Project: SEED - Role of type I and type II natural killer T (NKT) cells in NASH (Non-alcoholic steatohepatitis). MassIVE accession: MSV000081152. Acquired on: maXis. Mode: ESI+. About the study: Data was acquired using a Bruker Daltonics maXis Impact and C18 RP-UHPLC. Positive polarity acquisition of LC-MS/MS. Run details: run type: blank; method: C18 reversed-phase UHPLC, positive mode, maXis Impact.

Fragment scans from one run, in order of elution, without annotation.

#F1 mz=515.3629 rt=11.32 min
strong (>30%): 515.3600
medium (5-30%): 90.9779 107.9702 158.9671 226.9558
weak (<5%): 175.0355 176.0706 243.9461 513.3507

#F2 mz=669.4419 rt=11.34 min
strong (>30%): 666.7811 667.1166 667.4521 667.7922
medium (5-30%): 90.9775 158.9670 226.9549 651.7775 669.4402
weak (<5%): 87.0451

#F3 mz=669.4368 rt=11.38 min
strong (>30%): 666.7817 667.1165 667.4543 667.7898 669.4388
medium (5-30%): 87.0460 158.9677 226.9553 651.4523
weak (<5%): 651.7822

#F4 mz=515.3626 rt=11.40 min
strong (>30%): 515.3610
medium (5-30%): 90.9776 107.9674 158.9658 226.9555 242.9281 243.9487
weak (<5%): 175.9574 469.3201 513.3474

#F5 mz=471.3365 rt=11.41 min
strong (>30%): 471.3343
weak (<5%): 90.9776

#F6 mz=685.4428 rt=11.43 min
strong (>30%): 685.4439
medium (5-30%): 158.9668 226.9559 683.4560
weak (<5%): 90.9781 203.1293 216.9270

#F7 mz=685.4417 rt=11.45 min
strong (>30%): 685.4438
medium (5-30%): 226.9545 683.4504
weak (<5%): 87.0460 158.9676 216.9294 227.9647 667.1129

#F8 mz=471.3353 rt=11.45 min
strong (>30%): 471.3356
medium (5-30%): 135.0029

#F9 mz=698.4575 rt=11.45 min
strong (>30%): 226.9546 698.4611
medium (5-30%): 87.0471 158.9665 294.9413 362.9272 430.9186 696.1396
weak (<5%): 695.4789

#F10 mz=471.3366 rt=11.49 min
strong (>30%): 471.3345
medium (5-30%): 135.0035
weak (<5%): 132.9886 469.3311 469.3990

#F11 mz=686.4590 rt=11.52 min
strong (>30%): 686.4644
medium (5-30%): 87.0440 203.1322 226.9534 670.7903 683.4516
weak (<5%): 158.9667 671.1322 683.9529 684.4482

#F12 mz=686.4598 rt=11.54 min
strong (>30%): 686.4614
medium (5-30%): 87.0458 158.9657 226.9556
weak (<5%): 203.1280 243.9452 399.2401 417.2486 671.4584 683.4468

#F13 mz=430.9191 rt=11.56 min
strong (>30%): 90.9777 158.9671 226.9556
medium (5-30%): 428.3097 429.2885

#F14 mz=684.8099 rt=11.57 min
strong (>30%): 87.0451 203.1324 226.9526 670.7946 671.1295
medium (5-30%): 81.0324 216.9246 229.1491 319.2151 475.2996

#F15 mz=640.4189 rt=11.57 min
strong (>30%): 640.4168
medium (5-30%): 89.0605 90.9763 101.0682 200.9510 226.9538 298.9756 617.4072 617.9133

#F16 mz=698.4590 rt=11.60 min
strong (>30%): 226.9547 698.4608
medium (5-30%): 87.0456 90.9778 158.9669 362.9315 559.5225 695.4715 695.8108 696.1387

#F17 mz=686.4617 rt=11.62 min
strong (>30%): 686.4615
medium (5-30%): 87.0450
weak (<5%): 200.1245 203.1312 226.9529 229.1453 670.7918 671.1219 683.4446 684.4496

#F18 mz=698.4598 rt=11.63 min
strong (>30%): 158.9671 226.9545 698.4586
medium (5-30%): 90.9772 362.9336 559.5208 695.4686 695.8019 696.1420 696.4813

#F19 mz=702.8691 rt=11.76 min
strong (>30%): 226.9541
medium (5-30%): 87.0460 90.9765 158.9669 294.9410 362.9308 430.9182 699.4614
weak (<5%): 690.1375 699.9618

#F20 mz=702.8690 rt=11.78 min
strong (>30%): 226.9532
medium (5-30%): 87.0457 90.9784 158.9656 294.9453 362.9281 430.9143 699.4630
weak (<5%): 203.1294 227.9594

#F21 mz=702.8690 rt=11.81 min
strong (>30%): 226.9541
medium (5-30%): 87.0453 90.9783 158.9656 203.1324 294.9407 362.9300 430.9150 690.4695 699.4583

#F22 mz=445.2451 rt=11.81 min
strong (>30%): 445.2436
medium (5-30%): 90.9791 107.9696 158.9674 162.9993 175.0376 226.9539 341.1967 399.2410 443.3091

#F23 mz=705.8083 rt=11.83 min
strong (>30%): 226.9543 705.8061
medium (5-30%): 87.0451 90.9771 158.9662 203.1292 362.9326 417.2476
weak (<5%): 200.1247 294.9412

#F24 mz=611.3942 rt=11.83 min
strong (>30%): 611.3955
medium (5-30%): 64.9792 87.0443 90.9783 200.9536 226.9514 268.9661 336.9311 589.3941

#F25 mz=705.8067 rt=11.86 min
strong (>30%): 226.9540 705.8065
medium (5-30%): 87.0449 158.9655 203.1313 362.9307
weak (<5%): 90.9778 227.9619 261.1720 690.1312

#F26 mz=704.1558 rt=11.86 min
strong (>30%): 226.9541
medium (5-30%): 87.0445 158.9658 203.1316 362.9311 430.9146 690.4651
weak (<5%): 90.9772 200.1242 423.2680

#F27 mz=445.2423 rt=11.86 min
strong (>30%): 399.2350 445.2455
medium (5-30%): 90.9779 106.9525 107.9672 158.9648 175.9562 341.1977 443.3016 443.3403

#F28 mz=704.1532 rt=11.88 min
strong (>30%): 226.9535
medium (5-30%): 87.0451 90.9773 158.9666 200.1249 203.1290 362.9290 690.4764
weak (<5%): 261.1733 294.9414

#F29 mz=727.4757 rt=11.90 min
strong (>30%): 705.4700 705.8089 706.1384 725.1545 727.4755
medium (5-30%): 226.9525 706.4838 724.8209 725.4865 725.8254

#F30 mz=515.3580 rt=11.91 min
strong (>30%): 515.3586
medium (5-30%): 90.9764 107.9667 158.9674 226.9531 469.3129
weak (<5%): 175.9558 176.0687 243.9461

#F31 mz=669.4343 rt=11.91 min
strong (>30%): 226.9541 669.4359
medium (5-30%): 87.0452 90.9765 158.9644 227.9623 311.2965 666.7759 667.1121 667.4467

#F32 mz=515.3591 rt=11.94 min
strong (>30%): 515.3564
medium (5-30%): 90.9778 107.9693 158.9659 175.0365 226.9532 473.2724
weak (<5%): 176.0425 176.0633

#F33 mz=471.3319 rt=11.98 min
strong (>30%): 471.3324
medium (5-30%): 200.9539
weak (<5%): 469.3178

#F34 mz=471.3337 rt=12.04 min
strong (>30%): 471.3317
medium (5-30%): 135.0037

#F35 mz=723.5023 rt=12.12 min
strong (>30%): 87.0462 216.9235 226.9535
medium (5-30%): 117.0925 158.9660 203.1301 359.2093 710.1578 720.4617 721.4719

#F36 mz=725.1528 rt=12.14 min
strong (>30%): 725.1538
medium (5-30%): 87.0446 158.9680 203.1305 216.9237 226.9535 229.1453 452.2905 709.4803 709.8201
